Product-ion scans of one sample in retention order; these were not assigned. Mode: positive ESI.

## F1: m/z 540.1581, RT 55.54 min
281.101 4
282.095 4
283.074 13
284.087 5
285.106 6
506.276 9
507.213 45
522.225 21
523.203 100

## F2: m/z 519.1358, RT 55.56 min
147.065 25
149.045 53
221.084 15
223.063 8
281.050 100
299.061 64
326.965 19
341.017 14
344.975 24
415.036 24

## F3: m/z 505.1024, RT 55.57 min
147.065 47
149.045 100
151.041 29
281.050 52
283.048 58
299.061 30
301.058 37
328.963 34
346.973 34
417.034 30

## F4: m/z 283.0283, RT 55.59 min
123.033 3
137.113 4
151.106 3
184.168 4
212.242 3
247.221 56
248.238 11
265.240 100
266.251 30
267.002 11

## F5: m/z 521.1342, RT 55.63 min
281.032 24
282.001 13
283.005 33
298.979 5
300.052 3
301.032 6
503.998 5
505.132 100

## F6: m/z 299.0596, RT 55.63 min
221.174 4
272.995 10
281.143 27
283.082 100

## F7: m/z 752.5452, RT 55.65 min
364.334 73
365.346 100
366.331 51
387.387 29
388.367 46
389.370 40
390.361 34
391.369 53
392.373 29
734.704 52

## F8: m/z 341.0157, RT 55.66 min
324.986 27
341.017 100

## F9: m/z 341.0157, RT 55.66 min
325.034 100
326.082 32
327.085 4

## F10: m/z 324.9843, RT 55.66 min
309.962 1
324.986 100

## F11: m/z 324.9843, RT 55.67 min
125.068 13
137.120 34
189.143 25
220.048 46
265.124 74
283.266 72
297.056 11
306.334 100

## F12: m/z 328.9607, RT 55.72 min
312.940 1
313.939 1
328.963 100

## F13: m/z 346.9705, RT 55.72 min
135.015 12
135.991 100
311.177 11
329.292 49

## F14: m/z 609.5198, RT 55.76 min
203.156 7
269.182 8
279.250 100
285.209 9
287.238 10
305.298 30
311.230 6
517.509 7
535.623 6
591.543 49

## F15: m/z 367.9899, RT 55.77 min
123.031 31
206.167 17
218.109 19
267.265 20
289.157 16
294.339 20
327.007 100
345.006 61
350.249 48
351.356 41

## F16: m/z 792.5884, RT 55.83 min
184.046 100
524.400 5
552.461 6
605.694 6
606.710 14
607.681 38
651.660 26
732.667 14
733.629 24

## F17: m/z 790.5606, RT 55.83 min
124.999 4
146.981 4
184.073 100
185.077 40
186.077 36
187.081 8

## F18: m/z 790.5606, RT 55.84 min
184.025 34
185.018 13
186.033 12
605.664 100
731.619 19

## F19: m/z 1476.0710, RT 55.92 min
690.601 99
716.565 68
726.725 16
732.679 61
744.656 56
746.727 20
758.678 17
760.662 70
786.652 100
1417.060 19

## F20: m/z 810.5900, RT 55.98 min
125.000 4
146.982 30
184.073 100
185.077 3
604.539 10
605.541 3
626.520 13
627.524 4

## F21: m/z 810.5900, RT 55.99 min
184.071 18
625.831 5
626.713 21
627.661 6
750.013 18
750.673 100
751.411 38

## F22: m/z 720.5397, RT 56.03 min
184.073 100
185.077 12
577.518 5
578.522 7
579.524 49

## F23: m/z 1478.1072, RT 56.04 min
692.698 55
718.630 100
730.734 11
732.698 27
760.750 85
774.646 14
786.665 42
943.722 14
969.861 15
1419.302 16

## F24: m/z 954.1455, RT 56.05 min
147.065 44
149.045 100
326.965 33
400.984 53
460.950 66
534.969 50
594.936 80
654.903 86
668.953 29
728.921 70

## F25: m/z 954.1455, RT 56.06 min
683.117 3
817.087 13
831.120 31
847.049 11
905.133 100
919.175 15
921.155 19
936.582 6
937.219 11

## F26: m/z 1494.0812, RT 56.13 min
578.685 17
733.785 29
734.693 100
735.798 79
760.685 83
761.718 91
762.685 22
775.744 14
776.772 25
777.687 22

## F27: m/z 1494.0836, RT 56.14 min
732.715 26
733.728 50
734.701 89
748.664 14
760.693 100
761.702 36
762.681 17
774.761 17
776.710 10
944.813 10

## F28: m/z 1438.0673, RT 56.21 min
577.622 67
578.624 100
579.615 46
717.728 5
718.681 46
719.663 66
720.634 35

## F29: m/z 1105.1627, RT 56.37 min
967.050 23
981.064 7
982.959 42
998.274 17
999.120 100
1041.077 6
1055.075 41
1069.905 6
1071.118 56
1089.045 11

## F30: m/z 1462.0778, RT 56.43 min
577.622 93
603.654 100
692.723 5
717.907 7
718.662 48
744.007 9
744.647 91
770.762 5
885.758 5

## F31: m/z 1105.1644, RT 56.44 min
832.094 9
965.219 6
966.115 26
982.152 29
996.976 8
998.056 75
1040.094 12
1054.051 75
1070.050 100
1088.166 17

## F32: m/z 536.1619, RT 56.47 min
147.065 18
149.045 43
221.084 14
223.063 10
281.051 100
299.061 60
326.965 13
341.017 16
344.976 14
415.036 49

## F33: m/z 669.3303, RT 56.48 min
277.254 13
295.241 100
340.024 40
650.548 4
652.206 86

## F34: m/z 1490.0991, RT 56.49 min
603.571 59
604.567 100
605.566 44
730.565 5
744.531 39
745.557 56
746.591 35
758.509 9
772.646 5
786.754 6

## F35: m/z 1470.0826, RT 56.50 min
363.324 10
364.410 15
486.477 3
603.601 100
726.490 51
744.585 60
966.791 16
1451.895 4

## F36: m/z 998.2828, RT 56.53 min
266.932 9
281.012 31
341.042 21
355.063 53
371.090 29
429.113 92
445.126 24
503.124 75
961.983 17
963.160 100

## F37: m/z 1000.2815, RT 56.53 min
355.017 45
371.026 25
429.102 68
430.159 25
431.099 45
503.097 42
504.169 36
505.161 38
964.748 68
965.392 100

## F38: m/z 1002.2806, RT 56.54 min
355.032 19
357.100 24
373.183 17
430.153 18
431.096 31
432.115 17
505.209 26
506.261 22
965.928 17
967.196 100

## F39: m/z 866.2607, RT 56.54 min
355.110 61
356.127 32
357.099 41
429.148 14
431.177 14
447.165 14
505.191 19
816.115 17
817.215 100
831.264 32

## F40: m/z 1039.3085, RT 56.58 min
448.189 12
755.478 14
800.816 15
877.201 13
977.062 14
979.815 16
984.790 14
1013.627 12
1021.684 100
1022.701 9

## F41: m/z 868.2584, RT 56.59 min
355.054 31
356.067 38
357.049 60
358.066 23
359.020 19
431.131 19
507.135 16
818.617 41
819.251 100
833.151 34

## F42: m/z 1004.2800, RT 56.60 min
357.225 24
359.194 14
431.225 36
432.169 16
433.174 23
505.150 18
506.261 17
507.256 28
968.520 27
969.328 100

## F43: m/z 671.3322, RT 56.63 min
277.321 8
279.337 3
295.266 52
296.288 23
297.362 28
340.062 12
341.074 10
341.997 15
652.425 5
654.198 100

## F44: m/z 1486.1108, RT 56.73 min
577.639 16
578.633 18
627.508 29
628.617 23
718.747 55
719.689 67
768.686 90
769.677 100
783.819 18
952.689 10

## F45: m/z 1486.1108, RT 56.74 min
577.642 10
627.608 24
718.604 51
719.418 4
732.693 6
768.609 100
782.721 9
901.609 5
951.748 4
1427.144 5

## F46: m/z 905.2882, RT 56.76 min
535.119 14
566.316 22
683.136 34
743.007 23
817.068 100
818.149 18
844.588 14
845.689 15
849.041 12
887.462 45

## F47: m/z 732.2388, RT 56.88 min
184.000 94
237.062 11
238.085 4
239.051 4
577.599 18
591.610 40
682.449 8
683.267 100

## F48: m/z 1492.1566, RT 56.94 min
718.665 87
732.719 13
744.711 5
746.715 4
748.756 4
774.689 100
788.714 15
901.732 5
957.727 10
1433.183 6

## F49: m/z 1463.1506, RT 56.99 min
718.664 11
719.801 20
720.664 100
734.669 12
744.639 74
745.630 19
746.622 10
758.640 13
927.680 9
1405.118 6

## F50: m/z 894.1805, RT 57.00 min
147.065 27
149.045 64
221.084 42
281.051 19
299.060 11
400.983 15
460.949 25
534.968 41
594.935 58
668.954 100

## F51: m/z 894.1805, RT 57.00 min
757.043 10
845.109 38
857.944 4
859.138 100
861.168 12
876.531 7
877.179 33

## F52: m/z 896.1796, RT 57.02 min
147.065 45
149.044 100
184.073 30
221.084 34
534.968 27
536.968 43
595.935 21
596.934 76
669.953 21
670.953 93

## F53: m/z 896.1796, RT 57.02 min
759.110 9
847.058 34
861.148 100
861.943 3
863.125 13
877.911 3
879.152 36

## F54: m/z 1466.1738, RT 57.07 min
720.743 74
721.721 100
722.696 52
735.726 12
744.688 41
745.700 66
746.690 50
759.722 14
760.686 9
1407.170 9

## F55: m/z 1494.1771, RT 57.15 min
720.755 100
721.730 88
734.739 12
735.722 11
774.751 70
775.745 66
788.757 14
789.792 15
958.773 11
1436.233 10

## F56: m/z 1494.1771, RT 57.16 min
719.812 8
720.654 100
734.688 12
746.678 16
747.703 20
748.698 15
774.676 78
788.683 16
957.721 11
1435.240 7

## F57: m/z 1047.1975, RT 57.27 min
908.052 7
995.445 22
996.142 100
1011.453 9
1012.134 22

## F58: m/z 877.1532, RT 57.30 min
149.044 4
184.073 100
185.077 15
186.078 4
222.014 8
340.393 30
390.038 4
534.965 4
594.941 5
788.887 21

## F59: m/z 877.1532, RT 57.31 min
340.375 100
537.576 24
757.021 38
771.148 78
787.115 48
788.997 37
817.493 39
845.049 40
858.602 38
859.381 51

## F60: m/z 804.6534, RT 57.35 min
95.085 7
120.966 12
124.999 8
146.982 6
184.073 100
185.077 27
186.077 22
341.304 9
627.534 5
649.516 16

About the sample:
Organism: Homo sapiens
Mass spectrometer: LTQ Orbitrap Velos
Time: 24 hours
Material: Calu-3 2B4 cells
Method: lipidomics, positive mode
Treatment: mock infection
Project: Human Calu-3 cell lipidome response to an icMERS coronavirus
